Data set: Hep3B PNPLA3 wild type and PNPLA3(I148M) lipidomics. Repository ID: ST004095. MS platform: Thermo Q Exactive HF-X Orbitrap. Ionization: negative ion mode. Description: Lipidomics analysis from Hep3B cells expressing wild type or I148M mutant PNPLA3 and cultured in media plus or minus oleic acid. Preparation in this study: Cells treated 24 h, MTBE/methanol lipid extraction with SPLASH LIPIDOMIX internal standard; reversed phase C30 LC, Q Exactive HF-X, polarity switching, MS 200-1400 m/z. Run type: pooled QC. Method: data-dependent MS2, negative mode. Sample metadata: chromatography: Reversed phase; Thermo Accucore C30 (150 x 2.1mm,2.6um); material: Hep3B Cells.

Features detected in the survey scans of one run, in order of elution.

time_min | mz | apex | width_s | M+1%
3.96 | 698.3205 | 1.6e4 | 6 | -
3.96 | 1065.9936 | 1.6e4 | 5 | -
3.97 | 341.0039 | 1.6e4 | 10 | -
3.97 | 497.2909 | 1.5e4 | 4 | -
3.98 | 1165.9874 | 2.2e4 | 16 | -
3.98 | 288.9362 | 1.8e4 | 2 | -
3.98 | 223.1335 | 1.5e4 | 7 | -
3.99 | 704.3370 | 3.6e4 | 9 | -
3.99 | 772.3240 | 2.5e4 | 6 | -
3.99 | 569.3388 | 1.7e4 | 7 | -
3.99 | 212.8815 | 1.4e4 | 4 | -
4.00 | 209.0038 | 1.8e4 | 11 | -
4.00 | 569.3917 | 1.6e4 | 6 | -
4.00 | 834.2948 | 1.6e4 | 6 | -
4.00 | 297.1527 | 1.5e4 | 5 | -
4.00 | 509.3439 | 8.7e4 | 8 | 21
4.01 | 262.9759 | 1.5e4 | 8 | -
4.01 | 226.9107 | 1.5e4 | 5 | -
4.01 | 207.9306 | 2.9e4 | 6 | -
4.01 | 223.0280 | 2.1e4 | 13 | -
4.01 | 234.1577 | 1.5e4 | 3 | -
4.01 | 219.9834 | 2.3e4 | 6 | -
4.01 | 239.1286 | 2.1e4 | 14 | -
4.01 | 330.9997 | 1.8e4 | 13 | -
4.01 | 308.9977 | 1.7e4 | 14 | -
4.01 | 440.8881 | 1.7e4 | 11 | -
4.01 | 211.0970 | 1.5e4 | 4 | -
4.02 | 302.8305 | 1.9e4 | 9 | -
4.02 | 288.9916 | 1.6e4 | 4 | -
4.03 | 636.3494 | 8.1e4 | 9 | 29
4.03 | 328.9034 | 1.5e4 | 3 | -
4.03 | 258.9158 | 3.1e4 | 5 | -
4.04 | 293.0065 | 1.7e4 | 3 | -
4.04 | 226.9654 | 2.0e4 | 10 | -
4.04 | 549.3002 | 1.8e4 | 6 | -
4.04 | 418.2809 | 1.5e4 | 8 | -
4.04 | 304.9142 | 3.7e4 | 24 | -
4.04 | 299.9188 | 1.5e4 | 4 | -
4.05 | 231.9313 | 4.8e4 | 13 | -
4.05 | 393.2590 | 2.9e4 | 6 | -
4.05 | 294.9820 | 2.8e4 | 2 | -
4.05 | 230.9859 | 2.6e4 | 21 | -
4.05 | 239.9898 | 1.7e4 | 23 | -
4.05 | 226.9780 | 7.6e4 | 13 | -
4.05 | 214.6489 | 3.2e4 | 2 | -
4.05 | 684.2713 | 2.2e4 | 5 | -
4.05 | 262.9758 | 1.8e4 | 2 | -
4.05 | 280.9829 | 4.5e4 | 14 | -
4.05 | 392.2655 | 2.4e4 | 6 | -
4.05 | 595.3811 | 2.1e4 | 8 | -
4.05 | 610.2670 | 1.7e4 | 5 | -
4.05 | 513.2852 | 1.7e4 | 7 | -
4.06 | 302.8278 | 1.7e4 | 2 | -
4.06 | 214.1346 | 1.4e4 | 3 | -
4.06 | 1265.9798 | 2.3e4 | 11 | -
4.07 | 548.2970 | 6.4e4 | 5 | -
4.07 | 484.9999 | 2.1e4 | 9 | -
4.07 | 233.9304 | 1.4e4 | 5 | -
4.07 | 469.2779 | 8.9e4 | 9 | 38
4.07 | 325.1841 | 3.2e4 | 10 | -
4.07 | 343.9949 | 2.1e4 | 7 | -
4.07 | 232.9863 | 2.0e4 | 9 | -
4.07 | 372.9012 | 1.7e4 | 18 | -
4.07 | 362.9417 | 1.4e4 | 4 | -
4.07 | 391.2620 | 8.3e4 | 7 | -
4.08 | 320.8862 | 2.6e4 | 8 | -
4.08 | 283.2644 | 1.8e4 | 7 | -
4.08 | 482.3154 | 6.2e4 | 5 | -
4.08 | 206.9881 | 2.0e4 | 9 | -
4.08 | 429.2826 | 1.8e4 | 5 | -
4.09 | 594.3777 | 7.1e4 | 8 | -
4.09 | 221.9991 | 1.4e4 | 3 | -
4.09 | 214.6445 | 3.2e4 | 3 | -
4.09 | 616.2845 | 3.1e4 | 5 | 43
4.10 | 294.9533 | 1.7e4 | 7 | -
4.10 | 328.9036 | 1.4e4 | 3 | -
4.10 | 420.9060 | 1.6e4 | 2 | -
4.17 | 211.1347 | 1.6e4 | 1 | -
4.19 | 506.3251 | 4.6e4 | 6 | 33
4.55 | 396.2180 | 1.6e4 | 5 | -
4.61 | 441.2031 | 2.2e4 | 5 | -
4.76 | 225.8971 | 1.5e4 | 1 | -
4.83 | 464.3146 | 2.8e4 | 6 | -
4.84 | 207.9308 | 2.6e4 | 2 | -
4.84 | 225.8971 | 1.6e4 | 1 | -
4.98 | 582.3778 | 1.8e4 | 10 | -
5.02 | 225.8971 | 1.6e4 | 1 | -
5.03 | 225.8971 | 1.6e4 | 1 | -
5.03 | 214.6531 | 1.4e4 | 1 | -
5.23 | 258.9160 | 1.7e4 | 5 | -
5.31 | 355.1583 | 3.6e4 | 10 | -
5.32 | 255.2328 | 5.8e4 | 6 | -
5.32 | 400.1557 | 1.4e4 | 8 | -
5.37 | 214.6559 | 2.3e4 | 5 | -
5.40 | 1265.9793 | 2.0e4 | 12 | -
5.41 | 207.0078 | 1.5e4 | 8 | -
5.41 | 209.0038 | 1.7e4 | 16 | -
5.42 | 715.6123 | 1.7e4 | 6 | -
5.44 | 249.9779 | 8.2e4 | 1 | -
5.44 | 231.9313 | 6.7e4 | 13 | -
5.44 | 207.9307 | 4.6e4 | 1 | -
5.44 | 303.9134 | 2.4e4 | 2 | -
5.44 | 233.9303 | 2.2e4 | 1 | -
5.44 | 259.0009 | 1.4e4 | 8 | -
5.44 | 239.9898 | 1.8e4 | 11 | -
5.45 | 300.9741 | 1.4e4 | 8 | -
5.45 | 793.6286 | 3.1e4 | 14 | -
5.46 | 393.0002 | 1.4e4 | 8 | -
5.46 | 242.9432 | 9.2e4 | 18 | -
5.46 | 288.9363 | 1.9e4 | 10 | -
5.47 | 815.6034 | 2.0e4 | 9 | -
5.47 | 330.9997 | 1.9e4 | 9 | -
5.47 | 839.6177 | 1.7e4 | 4 | -
5.47 | 308.9978 | 1.9e4 | 7 | -
5.47 | 203.0597 | 1.6e4 | 5 | -
5.48 | 563.5042 | 2.1e4 | 5 | -
5.48 | 206.9881 | 2.0e4 | 10 | -
5.48 | 294.9528 | 1.9e4 | 10 | -
5.49 | 813.5976 | 1.0e5 | 16 | -
5.49 | 310.9309 | 7.4e4 | 18 | -
5.49 | 316.9477 | 6.8e4 | 18 | -
5.49 | 762.6005 | 5.6e4 | 8 | -
5.49 | 735.5818 | 5.3e4 | 8 | -
5.49 | 384.9353 | 4.9e4 | 17 | -
5.49 | 394.8909 | 2.3e4 | 16 | -
5.49 | 372.9013 | 1.7e4 | 10 | -
5.49 | 212.8813 | 1.6e4 | 8 | -
5.49 | 328.2573 | 1.6e4 | 7 | -
5.49 | 214.6603 | 3.6e4 | 8 | -
5.49 | 343.9949 | 2.1e4 | 6 | -
5.49 | 264.9343 | 2.1e4 | 5 | -
5.49 | 215.1285 | 1.6e4 | 7 | -
5.49 | 328.9035 | 1.5e4 | 4 | -
5.49 | 859.5874 | 4.7e4 | 10 | -
5.49 | 232.9863 | 2.7e4 | 8 | -
5.49 | 223.0280 | 2.2e4 | 7 | -
5.49 | 794.6317 | 1.8e4 | 4 | -
5.50 | 327.2539 | 6.5e4 | 9 | -
5.50 | 326.9033 | 2.6e4 | 4 | -
5.50 | 715.6128 | 2.2e4 | 5 | -
5.50 | 239.1286 | 2.1e4 | 14 | -
5.50 | 349.2360 | 1.9e4 | 10 | -
5.50 | 411.2062 | 1.8e4 | 2 | -
5.50 | 362.9419 | 1.7e4 | 6 | -
5.50 | 259.0010 | 1.6e4 | 5 | -
5.50 | 214.6570 | 2.7e4 | 5 | -
5.50 | 212.9104 | 2.4e4 | 12 | -
5.50 | 226.9655 | 2.4e4 | 14 | -
5.50 | 249.9635 | 1.8e4 | 7 | -
5.50 | 742.6310 | 1.8e4 | 7 | -
5.50 | 262.9759 | 1.6e4 | 3 | -
5.50 | 1365.9727 | 1.5e4 | 4 | -
5.50 | 381.1738 | 9.2e4 | 9 | -
5.50 | 280.9829 | 4.6e4 | 17 | -
5.50 | 294.9821 | 2.6e4 | 17 | -
5.50 | 258.9159 | 2.1e4 | 11 | -
5.50 | 320.8860 | 2.0e4 | 3 | -
5.50 | 210.8836 | 1.9e4 | 7 | -
5.50 | 299.9189 | 1.8e4 | 9 | -
5.50 | 288.9916 | 1.6e4 | 2 | -
5.51 | 344.9790 | 5.8e4 | 17 | -
5.51 | 860.5895 | 3.1e4 | 6 | 36
5.51 | 736.5844 | 3.1e4 | 9 | -
5.51 | 207.0883 | 1.5e4 | 8 | -
5.51 | 224.0147 | 1.5e4 | 2 | -
5.51 | 814.6009 | 6.3e4 | 15 | -
5.51 | 302.8284 | 2.0e4 | 10 | -
5.51 | 426.1714 | 4.0e4 | 10 | -
5.51 | 382.1782 | 2.6e4 | 5 | -
5.51 | 300.9742 | 1.4e4 | 2 | -
5.52 | 239.0594 | 4.0e4 | 13 | -
5.52 | 763.6030 | 3.7e4 | 6 | -
5.52 | 341.0039 | 1.5e4 | 9 | -
5.53 | 230.9858 | 2.9e4 | 16 | -
5.53 | 737.5803 | 2.4e4 | 9 | -
5.53 | 206.9722 | 1.8e4 | 11 | -
5.53 | 332.9217 | 1.5e4 | 15 | -
5.62 | 357.2800 | 2.4e4 | 11 | 29
5.74 | 214.6629 | 1.4e4 | 1 | -
5.82 | 225.8971 | 2.4e4 | 1 | -
5.82 | 233.9305 | 1.6e4 | 1 | -
5.94 | 249.9779 | 5.0e4 | 1 | -
5.94 | 233.9304 | 1.8e4 | 1 | -
5.94 | 214.6657 | 2.1e4 | 9 | -
5.96 | 533.2919 | 1.6e4 | 5 | -
5.98 | 249.9780 | 4.6e4 | 2 | -
5.98 | 207.9307 | 3.9e4 | 1 | -
5.98 | 225.8970 | 3.1e4 | 1 | -
6.04 | 596.3935 | 2.2e4 | 11 | -
6.10 | 534.3566 | 2.5e4 | 6 | 42
6.13 | 508.3407 | 3.0e4 | 6 | 37
6.16 | 214.6642 | 1.8e4 | 3 | -
6.19 | 815.6046 | 1.4e4 | 1 | -
6.20 | 735.5821 | 5.4e4 | 12 | 46
6.22 | 813.5979 | 7.5e4 | 15 | -
6.22 | 726.6453 | 2.2e4 | 15 | -
6.23 | 725.6418 | 4.1e4 | 17 | -
6.23 | 762.6006 | 4.6e4 | 16 | -
6.23 | 859.5877 | 3.3e4 | 12 | 64
6.23 | 747.6171 | 2.3e4 | 12 | -
6.24 | 214.6680 | 1.9e4 | 3 | -
6.24 | 814.6013 | 4.1e4 | 12 | -
6.24 | 763.6040 | 2.7e4 | 14 | -
6.24 | 339.1998 | 1.6e4 | 21 | -
6.25 | 793.6291 | 2.3e4 | 14 | -
6.26 | 226.9656 | 1.7e4 | 8 | -
6.27 | 715.6131 | 2.0e4 | 9 | -
6.27 | 742.6323 | 1.4e4 | 11 | 59
6.30 | 214.6662 | 1.8e4 | 3 | -
6.49 | 214.6725 | 1.6e4 | 4 | -
6.52 | 763.6043 | 2.6e4 | 28 | -
6.53 | 736.5853 | 3.0e4 | 18 | -
6.53 | 762.6007 | 4.7e4 | 34 | -
6.55 | 743.5955 | 1.5e4 | 15 | -
6.60 | 726.6452 | 2.6e4 | 15 | 29
6.64 | 207.9307 | 2.4e4 | 1 | -
6.64 | 214.6678 | 2.1e4 | 3 | -
6.64 | 725.6418 | 4.3e4 | 42 | -
6.67 | 249.9780 | 5.2e4 | 2 | -
6.68 | 225.8970 | 1.8e4 | 2 | -
6.70 | 214.6678 | 1.5e4 | 2 | -
6.72 | 211.0964 | 1.8e4 | 1 | -
6.73 | 214.6751 | 1.5e4 | 3 | -
6.74 | 214.6716 | 1.8e4 | 2 | -
6.77 | 493.3494 | 2.1e4 | 6 | -
6.78 | 492.3460 | 6.6e4 | 6 | -
6.82 | 214.6697 | 1.7e4 | 5 | -
6.89 | 207.9308 | 2.3e4 | 3 | -
6.89 | 225.8969 | 1.9e4 | 2 | -
6.92 | 214.7045 | 1.5e4 | 1 | -
6.93 | 225.8970 | 1.6e4 | 1 | -
6.97 | 214.6728 | 1.8e4 | 6 | -
7.02 | 839.4873 | 3.1e4 | 5 | 55
7.09 | 214.7065 | 1.5e4 | 1 | -
7.09 | 249.9779 | 5.7e4 | 1 | -
7.09 | 207.9307 | 3.3e4 | 1 | -
7.10 | 214.6729 | 2.5e4 | 3 | -
7.11 | 288.9365 | 1.4e4 | 8 | -
7.11 | 1065.9942 | 1.8e4 | 2 | -
7.13 | 302.8313 | 1.5e4 | 3 | -
7.13 | 742.6321 | 1.4e4 | 10 | -
7.14 | 815.4875 | 2.2e4 | 4 | 58
7.15 | 226.9780 | 8.7e4 | 8 | -
7.16 | 309.2798 | 4.6e4 | 5 | 23
7.16 | 446.9055 | 2.6e4 | 5 | -
7.16 | 793.6286 | 3.4e4 | 8 | -
7.16 | 232.9863 | 1.7e4 | 5 | -
7.16 | 283.2642 | 4.7e4 | 5 | -
7.16 | 383.1894 | 1.9e4 | 7 | -
7.17 | 860.5906 | 2.7e4 | 9 | 50
7.17 | 304.9140 | 2.6e4 | 12 | -
7.17 | 789.5292 | 1.7e4 | 3 | -
7.18 | 225.8969 | 3.0e4 | 1 | -
7.18 | 233.9304 | 2.1e4 | 2 | -
7.18 | 303.9135 | 1.5e4 | 2 | -
7.18 | 794.6322 | 1.5e4 | 6 | -
7.18 | 214.6769 | 2.6e4 | 1 | -
7.22 | 249.9779 | 6.1e4 | 1 | -
7.22 | 225.8968 | 2.4e4 | 1 | -
7.22 | 207.9307 | 2.8e4 | 1 | -
7.22 | 214.6774 | 2.0e4 | 2 | -
7.26 | 225.8971 | 1.6e4 | 1 | -
7.29 | 214.6715 | 1.4e4 | 3 | -
7.30 | 593.4059 | 1.9e4 | 7 | 49
7.32 | 225.8970 | 1.5e4 | 1 | -
7.36 | 214.6719 | 1.9e4 | 1 | -
7.37 | 249.9778 | 7.2e4 | 1 | -
7.37 | 236.9295 | 1.4e4 | 7 | -
7.38 | 394.8912 | 1.4e4 | 12 | -
7.39 | 207.9306 | 4.6e4 | 1 | -
7.39 | 233.9303 | 2.1e4 | 5 | -
7.40 | 214.6795 | 2.1e4 | 3 | -
7.41 | 302.8306 | 1.7e4 | 7 | -
7.43 | 249.9779 | 9.9e4 | 1 | -
7.43 | 765.4715 | 4.4e4 | 5 | 49
7.43 | 207.9307 | 3.4e4 | 1 | -
7.43 | 294.9526 | 1.6e4 | 4 | -
7.44 | 308.9978 | 1.5e4 | 6 | -
7.46 | 520.9101 | 1.5e4 | 9 | -
7.46 | 220.8770 | 1.4e4 | 13 | -
7.48 | 212.9103 | 1.9e4 | 9 | -
7.49 | 233.9302 | 2.4e4 | 1 | -
7.49 | 262.9759 | 1.6e4 | 6 | -
7.50 | 249.9779 | 8.1e4 | 2 | -
7.50 | 232.9862 | 1.5e4 | 6 | -
7.50 | 1002.4804 | 2.4e4 | 4 | -
7.50 | 223.0280 | 2.1e4 | 5 | -
7.50 | 813.5976 | 1.2e5 | 9 | -
7.50 | 859.5877 | 4.2e4 | 18 | -
7.50 | 420.9062 | 1.5e4 | 13 | -
7.50 | 299.9189 | 1.5e4 | 6 | -
7.51 | 815.6040 | 1.9e4 | 7 | -
7.51 | 224.8799 | 1.6e4 | 3 | -
7.51 | 933.4901 | 7.1e4 | 4 | -
7.51 | 1165.9873 | 2.2e4 | 9 | -
7.51 | 220.8770 | 1.7e4 | 5 | -
7.51 | 209.0037 | 1.6e4 | 4 | -
7.51 | 341.0037 | 1.5e4 | 3 | -
7.52 | 735.5818 | 5.5e4 | 20 | -
7.52 | 793.6288 | 3.3e4 | 6 | -
7.52 | 302.8300 | 3.3e4 | 3 | -
7.52 | 860.5903 | 3.2e4 | 12 | -
7.52 | 715.6128 | 1.8e4 | 10 | -
7.52 | 484.9999 | 2.4e4 | 5 | -
7.52 | 1069.4637 | 2.4e4 | 3 | -
7.52 | 239.9898 | 1.8e4 | 5 | -
7.52 | 332.9217 | 1.7e4 | 11 | -
7.53 | 934.4940 | 4.5e4 | 4 | -
7.53 | 1001.4775 | 3.3e4 | 4 | -
7.53 | 339.1996 | 2.1e4 | 6 | -
7.53 | 226.9655 | 2.0e4 | 11 | -
7.53 | 216.8791 | 1.6e4 | 5 | -
7.53 | 214.6758 | 4.3e4 | 5 | -
7.53 | 814.6012 | 6.3e4 | 5 | -
7.53 | 737.5807 | 2.4e4 | 7 | -
7.53 | 726.6448 | 2.0e4 | 6 | -
7.53 | 326.9035 | 1.4e4 | 1 | -
7.54 | 362.9418 | 1.6e4 | 3 | -
7.54 | 219.8782 | 1.6e4 | 3 | -
7.54 | 488.8936 | 1.6e4 | 2 | -
7.55 | 394.8912 | 1.5e4 | 1 | -
7.55 | 650.4402 | 1.9e4 | 8 | -
7.57 | 207.9307 | 2.2e4 | 4 | -
7.59 | 214.6811 | 2.0e4 | 3 | -
7.60 | 717.5193 | 3.1e4 | 8 | -
7.62 | 793.4942 | 3.4e4 | 7 | -
7.62 | 562.3877 | 4.7e4 | 6 | 36
7.62 | 718.5226 | 1.6e4 | 5 | -
7.63 | 792.4910 | 9.7e4 | 7 | -
7.68 | 214.6779 | 1.8e4 | 2 | -
7.71 | 225.8969 | 1.9e4 | 1 | -
7.73 | 214.6828 | 1.7e4 | 1 | -
7.75 | 537.3756 | 1.5e4 | 5 | -
7.75 | 214.6796 | 1.5e4 | 1 | -
7.76 | 841.5028 | 8.0e4 | 5 | 57
7.76 | 536.3721 | 4.8e4 | 6 | -
7.79 | 843.5127 | 2.1e4 | 4 | -
7.79 | 214.6810 | 1.4e4 | 3 | -
7.87 | 717.4714 | 2.0e4 | 4 | -
7.89 | 868.5223 | 5.9e4 | 5 | -
7.89 | 225.8969 | 1.7e4 | 1 | -
7.89 | 867.5185 | 1.1e5 | 5 | -
7.91 | 869.5256 | 2.0e4 | 5 | -
7.96 | 843.5184 | 3.9e4 | 5 | 51
8.08 | 249.9779 | 9.4e4 | 1 | -
8.08 | 207.9307 | 3.2e4 | 1 | -
8.08 | 233.9303 | 1.9e4 | 1 | -
8.09 | 214.6808 | 1.7e4 | 3 | -
8.11 | 776.4992 | 1.0e5 | 5 | 41
8.12 | 819.5105 | 1.7e4 | 5 | -
8.16 | 705.5189 | 2.4e4 | 9 | 51
8.17 | 214.7095 | 1.4e4 | 1 | -
8.18 | 207.9306 | 7.0e4 | 1 | -
8.18 | 233.9302 | 4.6e4 | 1 | -
8.22 | 249.9779 | 1.0e5 | 1 | -
8.22 | 207.9307 | 4.5e4 | 1 | -
8.23 | 214.6812 | 1.8e4 | 1 | -
8.23 | 207.9307 | 6.0e4 | 1 | -
8.23 | 233.9304 | 2.9e4 | 1 | -
8.23 | 303.9133 | 2.2e4 | 1 | -
8.26 | 829.4875 | 1.8e4 | 5 | 64
8.27 | 806.5065 | 3.9e4 | 5 | 30
8.28 | 805.5033 | 8.0e4 | 6 | -
8.28 | 214.6832 | 1.5e4 | 3 | -
8.30 | 843.5595 | 1.5e4 | 14 | -
8.31 | 249.9779 | 6.1e4 | 1 | -
8.31 | 842.5555 | 3.1e4 | 16 | -
8.31 | 843.5184 | 5.4e4 | 7 | 59
8.32 | 819.5170 | 1.5e4 | 4 | -
8.33 | 868.5694 | 1.4e4 | 21 | -
8.34 | 225.8970 | 1.6e4 | 2 | -
8.34 | 214.6825 | 1.9e4 | 2 | -
8.35 | 743.4873 | 2.3e4 | 23 | -
8.39 | 793.5027 | 1.1e5 | 7 | 53
8.39 | 720.4825 | 1.9e4 | 8 | 38
8.41 | 207.9307 | 6.2e4 | 1 | -
8.41 | 233.9303 | 3.5e4 | 1 | -
8.41 | 382.3407 | 1.4e4 | 5 | -
8.41 | 795.5101 | 1.9e4 | 6 | -
8.42 | 855.5030 | 5.7e4 | 5 | -
8.42 | 381.3373 | 5.3e4 | 4 | -
8.42 | 691.4549 | 1.6e4 | 6 | 44
8.43 | 763.5608 | 1.9e4 | 8 | -
8.43 | 856.5068 | 3.4e4 | 4 | -
8.45 | 214.6842 | 1.5e4 | 3 | -
8.46 | 249.9778 | 9.4e4 | 1 | -
8.46 | 207.9307 | 3.3e4 | 1 | -
8.46 | 1269.7312 | 2.4e4 | 5 | 65
8.46 | 216.8792 | 1.5e4 | 4 | -
8.46 | 297.1528 | 1.4e4 | 3 | -
8.49 | 249.9779 | 9.0e4 | 1 | -
8.49 | 207.9307 | 4.8e4 | 1 | -
8.49 | 233.9303 | 2.0e4 | 1 | -
8.50 | 780.5190 | 1.6e4 | 8 | -
8.51 | 731.5350 | 1.6e4 | 9 | -
8.54 | 520.3771 | 3.3e4 | 6 | 35
8.54 | 302.8296 | 1.4e4 | 5 | -
8.55 | 769.5030 | 7.3e4 | 7 | 57
8.56 | 855.5033 | 3.0e4 | 3 | 56
8.59 | 1040.6376 | 3.2e4 | 5 | 64
